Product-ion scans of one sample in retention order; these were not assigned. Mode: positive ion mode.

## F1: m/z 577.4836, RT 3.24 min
MAJOR (>20%) at m/z 559.4709 577.4799.
MODERATE (5-20%) at m/z 405.3762 419.3925 523.4433 541.4585.
MINOR (<5%) at m/z 279.2367 391.3588 435.3463 449.3665.

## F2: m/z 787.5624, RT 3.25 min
MAJOR (>20%) at m/z 309.2087 443.2705 787.5657.
MODERATE (5-20%) at m/z 383.2445 401.2610 635.4995 695.5091 727.5274 727.5597.
MINOR (<5%) at m/z 184.0666.

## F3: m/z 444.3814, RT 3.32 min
MAJOR (>20%) at m/z 59.0631 324.2319 444.3840.
MODERATE (5-20%) at m/z 185.1174 310.2078 315.1765 323.2268 384.2599 427.2992 427.3747.

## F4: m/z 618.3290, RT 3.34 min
MAJOR (>20%) at m/z 618.3333.
MINOR (<5%) at m/z 454.1674 540.1566 554.3442 558.1857 558.2541 558.3939 559.1766 574.2418 600.4066.

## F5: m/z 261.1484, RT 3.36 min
MAJOR (>20%) at m/z 98.9756 99.9789 158.9958 201.0613.
MODERATE (5-20%) at m/z 140.0011 141.0011 141.0368 159.0345 200.9607 201.0307.

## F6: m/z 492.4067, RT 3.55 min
MAJOR (>20%) at m/z 102.1281 363.1701 419.2339 475.2980 492.4039.
MODERATE (5-20%) at m/z 149.0224 251.0448 307.1080 391.2847.
MINOR (<5%) at m/z 475.1728.

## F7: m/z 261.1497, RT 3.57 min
MAJOR (>20%) at m/z 98.9756 99.9782 140.0002 159.0334 160.0358.
MODERATE (5-20%) at m/z 140.9832 141.0073 141.0397 200.0631 201.0625.

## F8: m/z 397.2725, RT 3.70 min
MAJOR (>20%) at m/z 276.9337 276.9561 285.1762 323.2274 337.2331 337.2487 379.3521.
MODERATE (5-20%) at m/z 155.0353 216.9501 256.9613.

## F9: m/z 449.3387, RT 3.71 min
MAJOR (>20%) at m/z 59.0635 449.3376.
MINOR (<5%) at m/z 136.9415 151.1176 431.3947.

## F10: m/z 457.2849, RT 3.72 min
MAJOR (>20%) at m/z 323.2279 397.2729 457.2817.
MODERATE (5-20%) at m/z 337.2436 397.3053.
MINOR (<5%) at m/z 173.0411 345.1665 345.9367 401.2092 401.2301.

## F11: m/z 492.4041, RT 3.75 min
MAJOR (>20%) at m/z 102.1284 363.1715 475.2943 492.4079.
MODERATE (5-20%) at m/z 149.0229 251.0442 307.1082 391.2909 419.2364.
MINOR (<5%) at m/z 369.0170.

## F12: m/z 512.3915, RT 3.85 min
MAJOR (>20%) at m/z 327.2095 379.3569 421.3731 431.3540 449.3665 467.3714 477.3455 477.3678 495.3692.
MODERATE (5-20%) at m/z 361.3055.

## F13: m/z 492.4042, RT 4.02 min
MAJOR (>20%) at m/z 102.1282 363.1698 419.2360 475.2946 492.3996.
MODERATE (5-20%) at m/z 251.0487 307.1122 391.2899 475.3294.
MINOR (<5%) at m/z 60.0825.

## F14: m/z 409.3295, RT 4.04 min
MAJOR (>20%) at m/z 149.0231 392.2867 409.3286.
MODERATE (5-20%) at m/z 150.0261.
MINOR (<5%) at m/z 167.0310 279.1556 280.1612 349.2655 391.3555 391.3898.

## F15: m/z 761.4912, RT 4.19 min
MAJOR (>20%) at m/z 219.1740 761.4864.
MODERATE (5-20%) at m/z 184.0722 701.3943 744.4611.
MINOR (<5%) at m/z 179.1059 203.1422 688.3829.

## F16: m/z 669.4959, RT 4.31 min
MAJOR (>20%) at m/z 610.4189 669.4905.
MODERATE (5-20%) at m/z 486.4289.
MINOR (<5%) at m/z 464.4550.

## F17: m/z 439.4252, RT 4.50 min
MAJOR (>20%) at m/z 102.0927 338.3422 376.2893 439.4217.
MODERATE (5-20%) at m/z 60.0476 102.1282 321.3144 379.3025 389.3354 394.2934.

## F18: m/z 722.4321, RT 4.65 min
MAJOR (>20%) at m/z 621.3101 722.4257.
MODERATE (5-20%) at m/z 102.1286.
MINOR (<5%) at m/z 433.1577 509.1841 565.2470.

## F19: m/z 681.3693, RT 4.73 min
MAJOR (>20%) at m/z 509.1854 565.2484 621.3104.
MODERATE (5-20%) at m/z 335.1767 453.1225 681.3732.
MINOR (<5%) at m/z 223.0504 271.2057 279.1142.

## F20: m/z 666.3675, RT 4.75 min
MAJOR (>20%) at m/z 621.3102 666.3667.
MODERATE (5-20%) at m/z 509.1829 565.2462.
MINOR (<5%) at m/z 335.1779 433.1552 453.1292.

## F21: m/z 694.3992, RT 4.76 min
MAJOR (>20%) at m/z 621.3080 694.3984.
MODERATE (5-20%) at m/z 74.0981 579.5366.
MINOR (<5%) at m/z 184.0745 453.1264 509.1931 565.2448 621.3560 622.3656.

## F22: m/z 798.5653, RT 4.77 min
MAJOR (>20%) at m/z 184.0728 780.5520 798.5609.
MINOR (<5%) at m/z 713.5165 770.5036.

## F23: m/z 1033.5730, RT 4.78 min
MAJOR (>20%) at m/z 413.2668 643.2888 1033.5663.

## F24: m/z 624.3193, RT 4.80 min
MAJOR (>20%) at m/z 624.3192.
MODERATE (5-20%) at m/z 511.1969 512.1920 568.2609.
MINOR (<5%) at m/z 272.2101 280.1194 337.1848 455.1226 456.1289 567.2628.

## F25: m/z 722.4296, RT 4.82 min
MAJOR (>20%) at m/z 621.3120 722.4309.
MODERATE (5-20%) at m/z 102.1284.
MINOR (<5%) at m/z 271.2059 453.1278 509.1837 539.4706 565.2473 663.4760.

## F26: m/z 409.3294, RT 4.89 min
MAJOR (>20%) at m/z 149.0221 150.0263 392.2881 409.3324.
MODERATE (5-20%) at m/z 165.0886 167.0349 279.1858 280.1621 379.2515 391.3383.

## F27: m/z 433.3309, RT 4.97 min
MAJOR (>20%) at m/z 93.0458 127.1497 149.0186 149.0267 155.0744 155.0886 275.1776 373.2470 415.3621.
MODERATE (5-20%) at m/z 350.1791.

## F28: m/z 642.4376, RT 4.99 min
MAJOR (>20%) at m/z 625.4080 642.4335.
MODERATE (5-20%) at m/z 105.0720 519.3239 601.4412.
MINOR (<5%) at m/z 385.2998 505.3595.

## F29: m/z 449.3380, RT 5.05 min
MAJOR (>20%) at m/z 59.0632 449.3413.
MINOR (<5%) at m/z 125.0603 389.3409 431.3807 431.4041.

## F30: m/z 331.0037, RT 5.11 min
MAJOR (>20%) at m/z 98.9843 149.0230 150.0264 176.9883 252.9946 314.1514 331.0024.
MODERATE (5-20%) at m/z 91.0550 174.9901 253.0068.

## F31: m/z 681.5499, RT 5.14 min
MAJOR (>20%) at m/z 622.4827 681.5521.
MODERATE (5-20%) at m/z 468.4807 498.4855.
MINOR (<5%) at m/z 474.4690 492.4826 498.4540 621.3070 639.3135.

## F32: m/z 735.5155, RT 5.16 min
MAJOR (>20%) at m/z 514.4647 552.4879 638.4300 638.4496 638.4763 676.4624 677.5516 697.5251 705.5070 706.0065.

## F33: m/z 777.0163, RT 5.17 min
MAJOR (>20%) at m/z 304.0179 638.4520 639.4617 697.5261 697.5680 698.5328 717.4346.
MODERATE (5-20%) at m/z 703.4980 745.9934 773.5131.

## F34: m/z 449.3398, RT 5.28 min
MAJOR (>20%) at m/z 59.0622 329.0288 419.2410.
MINOR (<5%) at m/z 271.1270.

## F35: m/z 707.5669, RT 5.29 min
MAJOR (>20%) at m/z 648.4915 707.5648.
MODERATE (5-20%) at m/z 524.5020.
MINOR (<5%) at m/z 494.4904 500.4696 500.4925 518.4935 518.5141 677.9857 705.3043.

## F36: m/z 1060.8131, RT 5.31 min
MAJOR (>20%) at m/z 697.5300 723.5112 723.5475.
MODERATE (5-20%) at m/z 540.4828 664.4850 665.4587 697.5011 724.5621 725.5655 951.0593.

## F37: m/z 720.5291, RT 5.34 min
MAJOR (>20%) at m/z 720.5334.
MODERATE (5-20%) at m/z 500.4864 518.4947 690.9984.
MINOR (<5%) at m/z 184.0735 280.2669 461.7929 519.4928 680.4304 691.5043.

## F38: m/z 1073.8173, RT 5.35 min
MAJOR (>20%) at m/z 723.5420 1073.8174.
MODERATE (5-20%) at m/z 540.4791 664.4713 724.5479.
MINOR (<5%) at m/z 723.6142.

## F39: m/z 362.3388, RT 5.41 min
MAJOR (>20%) at m/z 327.2545 362.3391.
MODERATE (5-20%) at m/z 240.9883 241.9900 279.1819 327.2910.
MINOR (<5%) at m/z 201.1507 219.0482 253.2058 345.2946.

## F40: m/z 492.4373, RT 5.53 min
MAJOR (>20%) at m/z 102.1249 251.0438 363.1667 363.1814 419.2426 429.3750 447.3431 475.2889 475.3064 492.4400.

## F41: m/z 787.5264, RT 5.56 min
MAJOR (>20%) at m/z 787.5255.
MODERATE (5-20%) at m/z 184.0737 668.4421 711.5176 728.4551 728.5042.
MINOR (<5%) at m/z 444.2287 604.4769 652.4822 727.5323.

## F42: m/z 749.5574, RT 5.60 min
MAJOR (>20%) at m/z 690.4809 749.5582.
MODERATE (5-20%) at m/z 566.4904.

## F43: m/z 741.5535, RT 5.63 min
MAJOR (>20%) at m/z 682.4750 741.5486.
MODERATE (5-20%) at m/z 558.4854 730.5370.
MINOR (<5%) at m/z 146.9832 184.0747 552.5023 569.4543 731.5504.

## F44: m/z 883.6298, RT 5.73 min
MAJOR (>20%) at m/z 823.5261 883.6328.
MODERATE (5-20%) at m/z 100.1130.
MINOR (<5%) at m/z 244.9537 304.0260 604.5424 605.5627 606.5752 720.4282 764.4402.

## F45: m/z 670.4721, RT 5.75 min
MAJOR (>20%) at m/z 653.4372 653.4769.
MODERATE (5-20%) at m/z 105.0714 413.3448 533.3795.
MINOR (<5%) at m/z 105.0875 413.3176.

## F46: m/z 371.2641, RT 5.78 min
MAJOR (>20%) at m/z 129.0585 162.9460 264.2666 362.2759 371.2635.
MODERATE (5-20%) at m/z 111.0431 222.0182 354.3424 354.3948 362.2603.

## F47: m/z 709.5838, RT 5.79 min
MAJOR (>20%) at m/z 650.5099 709.5808.
MODERATE (5-20%) at m/z 526.5215.
MINOR (<5%) at m/z 184.0660 186.0797 496.4904 502.4864 520.5106 703.5628 703.6031.

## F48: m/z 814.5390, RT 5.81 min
MAJOR (>20%) at m/z 756.5517 814.5406.
MODERATE (5-20%) at m/z 184.0725 631.4637 755.4548.
MINOR (<5%) at m/z 341.2894 627.5134 627.5271 755.4780 755.5058.

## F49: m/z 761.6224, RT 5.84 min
MAJOR (>20%) at m/z 184.0730 703.5728.

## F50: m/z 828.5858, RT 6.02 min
MAJOR (>20%) at m/z 645.4841 769.4738.
MODERATE (5-20%) at m/z 184.0738 629.5486.
MINOR (<5%) at m/z 623.5081.

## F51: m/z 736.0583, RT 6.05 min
MAJOR (>20%) at m/z 736.0573.
MODERATE (5-20%) at m/z 184.0724 522.5272 676.5226 707.0225.
MINOR (<5%) at m/z 502.5065 528.5065 552.5302 682.4471 708.4853.

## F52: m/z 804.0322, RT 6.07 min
MAJOR (>20%) at m/z 599.5010 621.4892 745.4692.
MODERATE (5-20%) at m/z 184.0723 413.2513 414.2600 769.4745 778.5472 779.5342 804.0364.

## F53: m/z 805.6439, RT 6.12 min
MAJOR (>20%) at m/z 184.0737 622.4888 746.4830.
MODERATE (5-20%) at m/z 621.4901 745.4775 782.5724.
MINOR (<5%) at m/z 600.4994.

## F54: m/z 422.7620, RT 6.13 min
MAJOR (>20%) at m/z 367.1936 422.7641.
MODERATE (5-20%) at m/z 419.2543.
MINOR (<5%) at m/z 86.0966 163.0151 295.1885.

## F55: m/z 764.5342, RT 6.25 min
MAJOR (>20%) at m/z 579.5361 623.5050 764.5293.

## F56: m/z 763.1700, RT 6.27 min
MAJOR (>20%) at m/z 184.0728 185.0773 186.0784.
MODERATE (5-20%) at m/z 187.0823 188.0855 577.5413 580.5330.

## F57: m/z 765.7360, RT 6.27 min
MAJOR (>20%) at m/z 580.5389 624.5084.
MODERATE (5-20%) at m/z 579.5340 623.5131.

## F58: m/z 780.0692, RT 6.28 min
MAJOR (>20%) at m/z 597.4831 721.4724.
MODERATE (5-20%) at m/z 146.9816 575.5075.
MINOR (<5%) at m/z 184.0731.

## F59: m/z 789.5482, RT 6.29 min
MAJOR (>20%) at m/z 184.0730 789.5454.
MODERATE (5-20%) at m/z 661.4262 757.5663 772.5430.
MINOR (<5%) at m/z 478.3292 502.3289 606.4930 672.4366 771.5596.

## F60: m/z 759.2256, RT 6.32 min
MAJOR (>20%) at m/z 184.0724 185.0749.
MODERATE (5-20%) at m/z 124.9993 757.1520.
MINOR (<5%) at m/z 86.0972 496.3384 497.3430.

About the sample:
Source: Homo sapiens
Material: plasma
Data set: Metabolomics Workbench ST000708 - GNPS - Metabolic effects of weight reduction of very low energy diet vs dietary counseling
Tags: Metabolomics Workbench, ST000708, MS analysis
